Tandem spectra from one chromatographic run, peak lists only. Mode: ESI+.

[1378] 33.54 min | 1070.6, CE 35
924.5(1.00); 1052.0(0.82); 710.4(0.67); 1052.7(0.58); 809.5(0.56); 597.5(0.45); 844.5(0.42); 682.5(0.29); 340.2(0.19); 468.2(0.19); 579.3(0.17); 1034.3(0.16); 585.3(0.14); 942.4(0.14); 371.1(0.13); 1053.8(0.13); 811.5(0.13); 955.7(0.12)

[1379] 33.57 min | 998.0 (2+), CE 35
741.5(1.00); 1095.7(0.34); 854.6(0.32); 980.5(0.26); 792.2(0.22); 981.4(0.22); 953.6(0.21); 742.5(0.20); 1422.8(0.20); 1096.7(0.19); 979.8(0.18); 1210.8(0.17); 1024.4(0.15); 712.0(0.13); 877.6(0.13); 1123.2(0.12); 933.8(0.10); 855.7(0.10)

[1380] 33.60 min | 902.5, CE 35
883.8(1.00); 884.8(0.70); 753.4(0.43); 866.1(0.29); 771.6(0.28); 736.3(0.26); 788.0(0.19); 856.0(0.15); 624.3(0.15); 528.2(0.14); 510.1(0.14); 766.9(0.14); 754.3(0.12); 885.8(0.12); 787.4(0.12); 841.9(0.11); 842.7(0.11); 765.8(0.11)

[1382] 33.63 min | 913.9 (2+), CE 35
809.5(1.00); 895.9(0.47); 1000.4(0.37); 887.3(0.33); 896.6(0.33); 722.4(0.33); 810.6(0.26); 1018.5(0.16); 799.9(0.14); 791.4(0.14); 1001.4(0.14); 877.6(0.13); 888.3(0.12); 792.3(0.09); 1035.5(0.08); 774.0(0.08); 1019.5(0.08); 723.5(0.07)

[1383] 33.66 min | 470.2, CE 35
452.1(1.00); 328.2(0.60); 453.2(0.22); 451.4(0.20); 442.3(0.17); 424.1(0.17); 434.0(0.14); 426.3(0.12); 309.1(0.10); 257.9(0.09); 381.1(0.09); 355.2(0.08); 399.3(0.07); 284.0(0.07); 450.0(0.06); 353.2(0.06); 375.9(0.06); 469.8(0.05)

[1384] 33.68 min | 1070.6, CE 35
924.3(1.00); 1052.4(0.92); 1051.7(0.82); 710.4(0.73); 809.4(0.56); 597.2(0.38); 579.4(0.37); 468.2(0.31); 844.7(0.30); 1053.6(0.30); 1033.8(0.21); 1020.8(0.19); 682.4(0.16); 1025.1(0.16); 1040.7(0.16); 955.9(0.15); 1010.2(0.14); 551.3(0.14)

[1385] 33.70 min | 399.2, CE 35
381.1(1.00); 380.3(0.43); 328.2(0.34); 371.2(0.32); 213.1(0.15); 382.0(0.14); 370.5(0.13); 383.0(0.11); 354.5(0.11); 355.2(0.10); 353.2(0.10); 398.9(0.10); 305.1(0.09); 362.9(0.09); 356.1(0.08); 327.4(0.07); 284.1(0.07); 341.0(0.06)

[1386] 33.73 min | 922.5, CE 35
904.5(1.00); 903.7(0.36); 905.5(0.29); 886.1(0.24); 808.0(0.19); 722.3(0.16); 860.4(0.13); 885.2(0.12); 648.4(0.11); 900.4(0.11); 785.9(0.10); 792.1(0.09); 850.9(0.09); 877.3(0.09); 705.5(0.08); 447.2(0.08); 793.8(0.08); 799.7(0.08)

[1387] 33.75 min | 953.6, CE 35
936.5(1.00); 935.5(0.73); 934.5(0.40); 724.5(0.39); 741.4(0.28); 838.7(0.23); 681.4(0.22); 907.2(0.18); 909.3(0.18); 882.6(0.15); 916.6(0.13); 707.4(0.13); 919.5(0.12); 899.6(0.11); 922.6(0.11); 928.8(0.11); 585.5(0.10); 923.7(0.10)

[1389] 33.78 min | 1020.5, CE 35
820.5(1.00); 670.3(0.59); 852.3(0.35); 1002.4(0.32); 870.4(0.23); 688.4(0.22); 739.3(0.15); 1003.3(0.13); 389.2(0.13); 488.3(0.11); 571.3(0.10); 803.5(0.10); 757.3(0.08); 888.5(0.07); 802.6(0.06); 775.4(0.05); 1001.3(0.05); 443.2(0.04)

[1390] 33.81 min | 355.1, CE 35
267.1(1.00); 337.1(0.57); 336.3(0.13); 284.9(0.10); 311.0(0.07); 339.0(0.05); 327.4(0.04); 311.9(0.04); 338.0(0.04); 309.2(0.03)

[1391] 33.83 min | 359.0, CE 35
341.0(1.00); 340.3(0.28); 358.9(0.10); 342.0(0.09); 339.1(0.09); 315.0(0.09); 323.1(0.06); 271.0(0.05); 317.9(0.05); 313.2(0.05); 270.0(0.05); 331.3(0.04); 327.0(0.04); 269.1(0.04); 287.1(0.04); 302.9(0.04); 317.0(0.03); 314.1(0.03)

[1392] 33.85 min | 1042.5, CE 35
1025.7(1.00); 1025.1(0.40); 882.4(0.09); 928.6(0.08); 910.4(0.07); 953.5(0.06); 1012.5(0.04); 1023.9(0.04); 927.5(0.04); 1007.6(0.03)

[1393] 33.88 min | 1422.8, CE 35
1095.8(1.00); 1210.7(0.78); 1405.9(0.39); 1404.4(0.19); 1405.1(0.16); 664.6(0.11); 1387.8(0.11); 1078.7(0.10); 1353.3(0.10); 1388.8(0.09); 1386.8(0.07); 1179.8(0.07); 1193.7(0.06); 1402.3(0.06); 1362.9(0.05); 681.5(0.05); 1345.7(0.04); 724.5(0.04)

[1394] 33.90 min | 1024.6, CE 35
1007.8(1.00); 1006.3(0.99); 1007.1(0.75); 823.5(0.26); 1005.1(0.24); 741.7(0.22); 1009.7(0.21); 909.6(0.20); 724.5(0.20); 822.6(0.19); 821.6(0.19); 993.6(0.19); 969.6(0.18); 977.8(0.18); 681.4(0.17); 854.3(0.16); 910.4(0.15); 988.9(0.15)

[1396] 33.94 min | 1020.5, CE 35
820.4(1.00); 670.3(0.59); 852.4(0.37); 870.5(0.22); 688.3(0.21); 1001.9(0.18); 1002.6(0.18); 739.1(0.15); 1003.5(0.14); 389.2(0.10); 757.5(0.08); 803.6(0.08); 488.2(0.08); 888.5(0.07); 802.7(0.07); 775.3(0.06); 985.4(0.05); 575.4(0.05)

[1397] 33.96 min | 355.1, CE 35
267.0(1.00); 337.1(0.52); 284.9(0.13); 336.3(0.12); 338.0(0.07); 311.0(0.06); 339.1(0.05); 354.7(0.05); 327.1(0.04)

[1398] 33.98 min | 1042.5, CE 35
1025.7(1.00); 1024.8(0.30); 1023.7(0.10); 882.6(0.08); 1012.5(0.07); 953.7(0.06); 928.7(0.04); 927.9(0.04); 910.6(0.03)

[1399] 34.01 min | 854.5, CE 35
836.6(1.00); 837.6(0.72); 835.8(0.47); 697.3(0.23); 819.2(0.20); 740.1(0.18); 794.6(0.18); 807.7(0.16); 718.0(0.13); 818.0(0.13); 680.2(0.11); 725.7(0.11); 773.7(0.11); 834.9(0.11); 610.4(0.11); 644.5(0.11); 833.7(0.10); 820.8(0.10)

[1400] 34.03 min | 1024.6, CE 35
1007.7(1.00); 1006.7(0.62); 1005.9(0.49); 724.4(0.22); 910.7(0.20); 990.3(0.20); 988.5(0.18); 992.4(0.16); 1003.9(0.16); 985.7(0.15); 947.8(0.15); 1002.3(0.14); 909.8(0.14); 823.3(0.13); 987.5(0.12); 984.4(0.11); 664.4(0.10); 979.7(0.10)

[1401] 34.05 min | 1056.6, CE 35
773.5(1.00); 1038.6(0.51); 1039.6(0.44); 774.5(0.27); 942.8(0.13); 1040.4(0.12); 888.6(0.09); 1010.6(0.08); 931.7(0.07); 1036.5(0.07); 978.6(0.06); 1026.0(0.05); 920.9(0.05); 996.6(0.05); 1019.7(0.05); 889.5(0.05); 1014.5(0.05); 969.8(0.05)

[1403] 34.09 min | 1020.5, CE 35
820.5(1.00); 1002.6(0.64); 670.3(0.62); 852.4(0.52); 1001.7(0.32); 870.3(0.27); 688.4(0.24); 389.3(0.16); 819.8(0.14); 1003.7(0.12); 571.2(0.12); 739.3(0.11); 888.6(0.09); 803.5(0.09); 575.4(0.09); 488.3(0.09); 981.3(0.07); 757.5(0.06)

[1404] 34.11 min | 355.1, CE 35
267.0(1.00); 337.1(0.52); 336.3(0.12); 285.0(0.10); 311.1(0.05); 338.1(0.05); 327.1(0.05); 326.5(0.04); 339.2(0.04); 354.8(0.03); 284.4(0.03); 310.4(0.03)

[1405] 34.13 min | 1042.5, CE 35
1025.6(1.00); 1024.7(0.28); 1024.0(0.10); 882.6(0.09); 1023.2(0.08); 910.6(0.06); 928.4(0.05); 1012.6(0.05); 1006.0(0.04); 953.6(0.04); 927.5(0.04); 1007.3(0.03)

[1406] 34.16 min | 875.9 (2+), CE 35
857.7(1.00); 839.2(0.15); 761.9(0.15); 840.0(0.13); 854.9(0.12); 1056.7(0.12); 830.0(0.11); 761.0(0.11); 377.2(0.11); 855.9(0.10); 744.9(0.09); 844.1(0.09); 739.8(0.08); 738.8(0.08); 847.5(0.08); 831.5(0.08); 832.3(0.07); 736.6(0.07)

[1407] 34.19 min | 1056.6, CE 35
1038.7(1.00); 1037.8(0.81); 773.5(0.54); 941.8(0.33); 1007.8(0.28); 1017.7(0.20); 1033.0(0.20); 962.5(0.16); 971.8(0.15); 1023.7(0.15); 1035.5(0.15); 893.7(0.14); 935.2(0.13); 1029.4(0.13); 963.3(0.12); 1037.1(0.12); 1036.5(0.12); 959.5(0.12)

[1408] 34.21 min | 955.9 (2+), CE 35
937.7(1.00); 938.6(0.58); 936.7(0.34); 939.7(0.26); 884.6(0.22); 890.5(0.21); 935.5(0.19); 919.9(0.19); 933.8(0.18); 923.9(0.17); 777.4(0.15); 931.2(0.14); 842.2(0.13); 834.1(0.13); 922.4(0.13); 911.1(0.13); 893.7(0.13); 854.7(0.12)

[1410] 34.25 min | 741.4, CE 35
724.5(1.00); 723.5(0.54); 722.6(0.24); 707.5(0.17); 681.3(0.17); 626.9(0.14); 706.6(0.10); 567.2(0.09); 647.0(0.08); 721.1(0.08); 664.5(0.07); 531.4(0.07); 705.0(0.07); 585.4(0.06); 584.4(0.06); 612.2(0.05); 550.4(0.05); 514.5(0.05)

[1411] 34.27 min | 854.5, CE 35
836.6(1.00); 837.5(0.79); 835.7(0.61); 739.9(0.33); 697.5(0.25); 817.8(0.22); 794.5(0.20); 819.6(0.17); 811.3(0.14); 760.0(0.14); 807.8(0.13); 834.6(0.13); 782.6(0.13); 726.4(0.12); 731.9(0.12); 698.4(0.12); 725.7(0.12); 707.6(0.11)

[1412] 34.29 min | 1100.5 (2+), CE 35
1082.4(1.00); 1081.4(0.45); 1051.1(0.28); 648.5(0.28); 1069.7(0.27); 1064.5(0.23); 1080.0(0.20); 1061.4(0.19); 1367.7(0.18); 1291.8(0.17); 1028.4(0.15); 1878.6(0.14); 1072.7(0.13); 951.5(0.13); 1552.7(0.13); 1076.3(0.12); 746.6(0.12); 485.6(0.11)

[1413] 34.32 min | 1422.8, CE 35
1095.6(1.00); 1210.8(0.69); 1405.9(0.41); 1404.7(0.30); 1378.6(0.17); 1193.2(0.13); 1392.5(0.12); 1193.9(0.10); 1248.5(0.09); 1387.1(0.08); 1366.5(0.08); 1362.7(0.08); 1388.2(0.07); 1079.1(0.06); 1086.5(0.06); 741.7(0.06); 854.6(0.06); 1078.4(0.06)

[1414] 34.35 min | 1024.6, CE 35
1006.8(1.00); 1007.7(0.94); 1006.1(0.66); 994.6(0.32); 995.5(0.20); 909.9(0.20); 741.6(0.17); 987.8(0.16); 1005.1(0.15); 970.2(0.15); 964.7(0.14); 724.4(0.14); 1002.4(0.14); 997.4(0.12); 980.0(0.12); 980.7(0.11); 990.6(0.11); 978.5(0.10)

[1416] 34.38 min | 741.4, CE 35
724.5(1.00); 723.5(0.58); 722.7(0.33); 681.4(0.19); 707.5(0.15); 705.0(0.12); 627.2(0.12); 567.4(0.11); 647.0(0.10); 721.0(0.09); 664.5(0.09); 706.6(0.08); 605.1(0.08); 706.0(0.07); 584.4(0.07); 647.9(0.07); 585.4(0.06); 550.4(0.06)

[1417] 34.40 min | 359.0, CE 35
341.0(1.00); 340.3(0.22); 315.1(0.12); 359.0(0.09); 342.1(0.07); 339.0(0.07); 269.0(0.06); 323.2(0.05); 270.0(0.05); 265.1(0.04); 271.0(0.04); 330.2(0.04); 313.2(0.04); 175.0(0.03); 327.0(0.03); 318.0(0.03)

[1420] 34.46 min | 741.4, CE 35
724.5(1.00); 723.6(0.43); 722.8(0.37); 681.4(0.21); 707.5(0.18); 664.4(0.13); 627.0(0.13); 567.5(0.10); 696.7(0.09); 612.3(0.08); 646.8(0.08); 584.3(0.08); 647.8(0.08); 585.4(0.08); 531.3(0.08); 704.8(0.08); 706.5(0.08); 604.9(0.07)

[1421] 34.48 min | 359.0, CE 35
341.1(1.00); 340.3(0.22); 359.0(0.12); 314.8(0.11); 341.9(0.09); 270.2(0.08); 338.9(0.06); 322.9(0.06); 269.1(0.06); 271.1(0.05); 331.1(0.05); 318.0(0.05); 316.1(0.04); 265.0(0.04); 330.1(0.03); 326.9(0.03)

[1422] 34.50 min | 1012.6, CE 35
993.9(1.00); 666.4(0.78); 994.7(0.72); 649.1(0.42); 779.4(0.30); 995.5(0.28); 751.6(0.22); 866.6(0.20); 638.2(0.19); 734.6(0.19); 991.7(0.19); 567.2(0.18); 897.7(0.16); 802.5(0.16); 550.5(0.16); 849.0(0.15); 453.3(0.15); 965.6(0.15)

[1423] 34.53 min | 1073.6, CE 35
645.5(1.00); 530.3(0.99); 1055.6(0.89); 1056.7(0.45); 1037.0(0.42); 1054.7(0.37); 1043.5(0.26); 1050.5(0.17); 1052.4(0.15); 1025.7(0.14); 513.0(0.14); 958.7(0.14); 1011.6(0.13); 640.5(0.12); 1042.4(0.12); 1004.7(0.11); 1030.2(0.10); 1040.6(0.10)

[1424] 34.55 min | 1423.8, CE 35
1095.7(1.00); 1210.7(0.95); 1405.7(0.48); 1096.8(0.43); 1211.9(0.35); 1405.0(0.27); 1406.9(0.23); 1363.4(0.18); 1194.0(0.14); 1194.9(0.14); 1078.4(0.13); 1295.0(0.11); 741.4(0.10); 1388.9(0.09); 664.4(0.08); 1387.3(0.08); 1388.2(0.07); 1267.6(0.07)

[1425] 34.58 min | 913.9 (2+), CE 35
895.8(1.00); 895.1(0.90); 809.4(0.57); 896.7(0.56); 801.4(0.55); 1000.5(0.39); 877.2(0.27); 799.3(0.26); 841.1(0.23); 869.3(0.23); 881.8(0.21); 777.8(0.21); 800.2(0.21); 893.5(0.21); 890.8(0.21); 887.5(0.19); 878.3(0.17); 901.6(0.17)

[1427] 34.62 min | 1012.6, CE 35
666.3(1.00); 994.7(0.95); 993.9(0.72); 649.2(0.46); 550.2(0.45); 779.2(0.29); 762.2(0.28); 866.4(0.26); 802.4(0.22); 980.7(0.22); 453.2(0.21); 897.9(0.19); 984.7(0.19); 689.4(0.18); 995.7(0.18); 638.5(0.17); 779.8(0.16); 560.4(0.16)

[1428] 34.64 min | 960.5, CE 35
941.7(1.00); 942.7(0.82); 645.4(0.74); 924.0(0.62); 530.5(0.52); 845.9(0.40); 943.5(0.30); 916.5(0.22); 934.9(0.22); 944.3(0.21); 866.8(0.20); 920.3(0.19); 939.7(0.19); 940.5(0.19); 933.1(0.18); 922.4(0.17); 895.0(0.16); 880.2(0.15)

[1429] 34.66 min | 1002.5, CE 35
802.4(1.00); 983.9(0.55); 670.2(0.49); 984.7(0.30); 965.9(0.25); 852.4(0.24); 887.8(0.23); 974.9(0.22); 389.0(0.19); 955.8(0.19); 757.3(0.17); 870.2(0.15); 888.7(0.15); 956.7(0.14); 688.3(0.13); 980.9(0.13); 571.2(0.13); 487.9(0.12)

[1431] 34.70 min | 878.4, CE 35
860.3(1.00); 861.5(0.92); 850.5(0.48); 765.6(0.40); 761.5(0.19); 763.7(0.15); 765.0(0.12); 833.4(0.12); 551.3(0.12); 843.5(0.12); 779.3(0.10); 834.3(0.10); 832.6(0.10); 692.5(0.09); 664.6(0.09); 650.4(0.08); 842.6(0.08); 749.4(0.08)

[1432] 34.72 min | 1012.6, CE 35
666.4(1.00); 994.4(0.99); 995.6(0.50); 779.4(0.49); 993.6(0.48); 875.9(0.26); 621.0(0.25); 985.2(0.23); 649.4(0.22); 453.3(0.21); 974.1(0.20); 762.5(0.20); 550.2(0.20); 751.6(0.18); 866.6(0.18); 918.0(0.18); 849.3(0.18); 897.4(0.17)

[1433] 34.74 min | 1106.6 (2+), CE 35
1091.5(1.00); 1333.7(0.91); 1547.7(0.84); 878.4(0.69); 956.7(0.65); 1220.6(0.64); 1432.7(0.62); 1548.8(0.58); 991.5(0.56); 779.4(0.41); 1433.7(0.39); 1092.6(0.38); 664.4(0.38); 1334.7(0.36); 1088.6(0.32); 1808.9(0.32); 1089.3(0.30); 1221.7(0.29)

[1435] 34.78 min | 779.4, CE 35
762.4(1.00); 761.5(0.70); 666.4(0.43); 664.4(0.41); 751.4(0.39); 551.3(0.34); 480.2(0.26); 744.5(0.19); 734.5(0.15); 534.3(0.14); 647.4(0.14); 437.3(0.12); 648.4(0.09); 743.6(0.08); 646.4(0.08); 760.8(0.08); 733.6(0.07); 591.3(0.07)

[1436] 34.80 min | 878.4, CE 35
861.4(1.00); 860.4(0.81); 850.5(0.60); 765.4(0.56); 843.5(0.16); 833.5(0.14); 761.5(0.13); 779.3(0.12); 551.3(0.12); 664.5(0.10); 692.4(0.09); 763.5(0.09); 650.4(0.08); 666.3(0.06); 651.3(0.06); 748.4(0.06); 749.4(0.05); 842.6(0.05)

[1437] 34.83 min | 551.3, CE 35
534.2(1.00); 533.2(0.37); 523.3(0.28); 252.1(0.22); 516.3(0.13); 506.2(0.12); 438.2(0.11); 437.2(0.10); 347.3(0.08); 363.2(0.07); 381.2(0.05); 249.0(0.05); 324.2(0.04); 365.2(0.04); 409.2(0.03); 306.2(0.03); 515.2(0.03)

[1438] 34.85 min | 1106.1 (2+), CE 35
1091.6(1.00); 1333.7(0.95); 1547.7(0.79); 1432.7(0.68); 1548.7(0.66); 878.5(0.63); 1220.6(0.62); 991.6(0.56); 956.8(0.51); 779.4(0.46); 1334.7(0.40); 664.4(0.36); 1433.7(0.35); 1092.6(0.34); 1809.0(0.30); 1774.9(0.30); 1088.5(0.29); 1089.4(0.29)

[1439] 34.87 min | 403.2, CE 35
386.3(1.00); 385.4(0.28); 257.1(0.26); 186.0(0.22); 218.1(0.19); 368.2(0.13); 384.3(0.09); 147.1(0.07); 239.1(0.06); 289.2(0.05); 129.0(0.05); 169.1(0.05); 200.1(0.05); 387.0(0.04); 240.1(0.04)

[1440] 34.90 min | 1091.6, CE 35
1074.6(1.00); 857.4(0.41); 928.4(0.39); 1073.6(0.38); 911.5(0.29); 403.2(0.25); 945.5(0.23); 874.5(0.22); 840.4(0.22); 910.4(0.19); 672.3(0.19); 927.4(0.19); 663.4(0.18); 791.7(0.18); 839.4(0.16); 1072.8(0.15); 920.4(0.15); 516.3(0.15)

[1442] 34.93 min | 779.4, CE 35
762.4(1.00); 761.4(0.68); 664.3(0.44); 751.4(0.39); 666.4(0.37); 551.3(0.36); 480.2(0.29); 744.4(0.22); 534.2(0.16); 734.4(0.16); 647.4(0.14); 437.4(0.13); 665.7(0.10); 646.6(0.09); 648.4(0.08); 591.3(0.07); 760.7(0.07); 631.3(0.07)

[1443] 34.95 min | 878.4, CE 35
861.4(1.00); 860.4(0.90); 850.4(0.63); 765.4(0.50); 843.5(0.17); 761.4(0.17); 833.5(0.14); 779.4(0.14); 551.3(0.12); 664.3(0.12); 763.5(0.10); 692.5(0.09); 764.7(0.08); 832.6(0.07); 650.4(0.07); 579.3(0.07); 666.4(0.06); 842.5(0.06)

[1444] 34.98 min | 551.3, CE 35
534.3(1.00); 533.2(0.42); 523.2(0.29); 252.1(0.22); 516.3(0.13); 438.1(0.11); 506.4(0.11); 437.3(0.10); 347.2(0.08); 363.2(0.07); 249.0(0.04); 381.2(0.04); 365.2(0.04); 515.4(0.04); 306.1(0.04); 324.2(0.04); 505.6(0.04); 409.2(0.03)

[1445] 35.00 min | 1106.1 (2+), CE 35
1088.6(1.00); 1091.6(0.53); 1089.6(0.48); 1333.7(0.44); 1547.8(0.39); 1432.8(0.34); 1087.7(0.32); 956.8(0.31); 1220.6(0.28); 878.4(0.28); 991.6(0.27); 1548.8(0.25); 779.4(0.24); 805.6(0.22); 664.4(0.22); 1334.8(0.21); 417.3(0.20); 928.4(0.19)

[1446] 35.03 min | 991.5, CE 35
973.5(1.00); 974.5(0.99); 878.5(0.86); 963.7(0.53); 860.4(0.26); 892.5(0.20); 877.9(0.19); 946.5(0.18); 963.1(0.18); 956.4(0.17); 761.5(0.12); 551.3(0.11); 805.5(0.11); 664.5(0.11); 692.4(0.10); 876.5(0.09); 862.5(0.09); 861.5(0.09)

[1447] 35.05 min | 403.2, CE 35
386.3(1.00); 385.1(0.38); 384.3(0.19); 257.1(0.18); 186.0(0.18); 394.4(0.12); 218.2(0.12); 368.2(0.10); 239.1(0.06); 289.2(0.06); 147.0(0.05); 283.1(0.05); 169.0(0.05); 359.0(0.04); 388.0(0.04); 200.2(0.04); 129.0(0.04); 367.1(0.03)

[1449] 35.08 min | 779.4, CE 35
762.4(1.00); 761.4(0.78); 664.4(0.44); 666.4(0.39); 751.4(0.38); 551.3(0.35); 480.3(0.26); 744.4(0.21); 734.4(0.16); 534.3(0.15); 647.4(0.15); 437.2(0.12); 665.7(0.10); 648.4(0.09); 649.4(0.08); 646.4(0.08); 636.4(0.07); 591.3(0.07)

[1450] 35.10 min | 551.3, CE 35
534.3(1.00); 533.2(0.46); 523.2(0.30); 252.1(0.22); 516.3(0.15); 506.3(0.14); 438.2(0.13); 437.2(0.10); 347.2(0.09); 363.2(0.06); 381.2(0.05); 249.1(0.05); 324.2(0.04); 515.1(0.04); 365.3(0.04); 306.1(0.04); 505.3(0.04); 409.3(0.04)

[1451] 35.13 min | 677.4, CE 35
417.3(1.00); 659.7(0.89); 658.8(0.75); 660.5(0.73); 642.4(0.57); 404.2(0.47); 446.1(0.46); 375.2(0.44); 472.2(0.44); 303.2(0.38); 232.2(0.34); 400.3(0.33); 517.3(0.32); 257.2(0.31); 530.5(0.29); 333.2(0.28); 500.1(0.26); 401.2(0.25)

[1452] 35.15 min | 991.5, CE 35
974.6(1.00); 973.6(0.89); 878.4(0.88); 963.6(0.54); 892.4(0.21); 860.5(0.20); 946.6(0.17); 956.4(0.17); 972.8(0.14); 551.3(0.11); 805.5(0.10); 777.5(0.10); 761.5(0.10); 861.3(0.09); 664.5(0.09); 876.6(0.09); 692.4(0.08); 763.5(0.07)

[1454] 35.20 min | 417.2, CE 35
400.2(1.00); 399.0(0.25); 232.1(0.12); 382.3(0.11); 161.1(0.10); 373.0(0.04); 186.1(0.04); 303.1(0.04); 257.1(0.03); 329.0(0.03)

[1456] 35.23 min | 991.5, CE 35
974.6(1.00); 878.4(0.97); 973.6(0.92); 963.5(0.70); 890.8(0.34); 889.9(0.29); 860.5(0.26); 972.7(0.25); 946.5(0.22); 892.5(0.20); 956.6(0.13); 551.4(0.13); 861.5(0.12); 761.4(0.12); 876.6(0.12); 664.2(0.11); 777.4(0.11); 805.4(0.10)

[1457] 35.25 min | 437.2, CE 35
419.1(1.00); 409.2(0.87); 249.1(0.61); 267.1(0.50); 324.2(0.19); 221.1(0.14); 352.3(0.09); 251.0(0.09); 156.0(0.07); 391.2(0.07); 392.3(0.07); 420.1(0.07); 290.2(0.06); 393.1(0.05); 306.2(0.05); 264.2(0.05); 351.6(0.04); 206.0(0.04)

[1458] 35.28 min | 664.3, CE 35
647.5(1.00); 646.6(0.93); 636.3(0.43); 645.7(0.36); 551.3(0.29); 403.3(0.20); 629.4(0.19); 619.4(0.18); 404.2(0.17); 446.2(0.16); 628.4(0.15); 517.3(0.15); 375.0(0.12); 500.3(0.12); 472.2(0.11); 516.4(0.10); 365.3(0.10); 257.2(0.09)

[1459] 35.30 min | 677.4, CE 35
659.4(1.00); 660.4(0.64); 417.3(0.52); 642.4(0.50); 658.5(0.46); 641.3(0.39); 257.0(0.27); 303.3(0.26); 446.1(0.24); 404.2(0.23); 375.1(0.23); 472.2(0.23); 517.4(0.19); 232.1(0.18); 400.3(0.17); 583.1(0.17); 500.1(0.16); 562.5(0.15)

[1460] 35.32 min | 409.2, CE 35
178.1(1.00); 392.1(0.91); 391.1(0.72); 263.2(0.55); 206.0(0.35); 365.1(0.12); 390.2(0.11); 235.2(0.10); 221.2(0.10); 296.3(0.09); 239.0(0.07); 281.1(0.06); 381.3(0.06); 373.0(0.06); 337.1(0.06); 388.9(0.05); 366.0(0.05); 280.1(0.05)

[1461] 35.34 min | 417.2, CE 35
400.2(1.00); 399.0(0.35); 232.1(0.12); 161.1(0.11); 382.4(0.10); 186.1(0.06); 373.1(0.05); 303.2(0.05); 257.2(0.04); 143.1(0.04); 285.1(0.03); 416.9(0.03); 318.8(0.03)

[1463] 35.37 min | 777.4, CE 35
759.5(1.00); 760.5(0.72); 633.4(0.36); 447.3(0.28); 742.4(0.20); 741.4(0.18); 586.3(0.14); 715.5(0.14); 733.5(0.13); 276.2(0.12); 758.8(0.11); 716.4(0.10); 390.2(0.09); 747.4(0.09); 585.3(0.07); 690.4(0.07); 568.3(0.06); 698.5(0.05)

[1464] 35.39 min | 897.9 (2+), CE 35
777.5(1.00); 1000.4(0.39); 690.5(0.35); 447.3(0.21); 880.0(0.21); 1018.4(0.19); 1330.5(0.14); 633.5(0.12); 880.6(0.12); 1348.5(0.12); 1003.6(0.11); 1087.5(0.10); 778.5(0.08); 872.5(0.07); 1105.5(0.07); 774.4(0.06); 982.4(0.06); 869.4(0.06)

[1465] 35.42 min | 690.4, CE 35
672.4(1.00); 655.4(0.95); 673.4(0.79); 447.3(0.49); 654.5(0.24); 628.4(0.20); 276.2(0.18); 646.4(0.18); 390.3(0.13); 629.4(0.13); 633.5(0.10); 498.2(0.09); 637.4(0.09); 611.4(0.08); 671.5(0.08); 499.2(0.08); 516.3(0.07); 471.3(0.07)

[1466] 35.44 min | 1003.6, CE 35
985.6(1.00); 777.5(0.85); 986.6(0.75); 690.6(0.29); 968.6(0.24); 447.3(0.24); 633.4(0.18); 759.4(0.16); 967.6(0.16); 760.5(0.10); 776.9(0.10); 941.5(0.10); 959.7(0.08); 984.5(0.08); 890.6(0.08); 942.6(0.07); 811.6(0.07); 812.6(0.06)

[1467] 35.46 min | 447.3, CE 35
429.2(1.00); 430.2(0.67); 412.3(0.58); 276.2(0.51); 175.1(0.43); 395.2(0.41); 403.3(0.29); 368.2(0.27); 385.3(0.22); 411.2(0.14); 394.2(0.11); 258.2(0.10); 401.3(0.09); 373.3(0.09); 386.3(0.08); 390.3(0.07); 402.6(0.07); 273.1(0.05)

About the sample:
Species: Homo sapiens
Instrument: Thermo LTQ XL
Material: sweat
Treatment: exercise on treadmill
Fraction: gel slice 8
Method: gel loaded with 175ug_Peptide
This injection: chromatography: Reversed phase; Easy-Spray PepMap 50µm x 150µm, 100Å, 2µm
Study: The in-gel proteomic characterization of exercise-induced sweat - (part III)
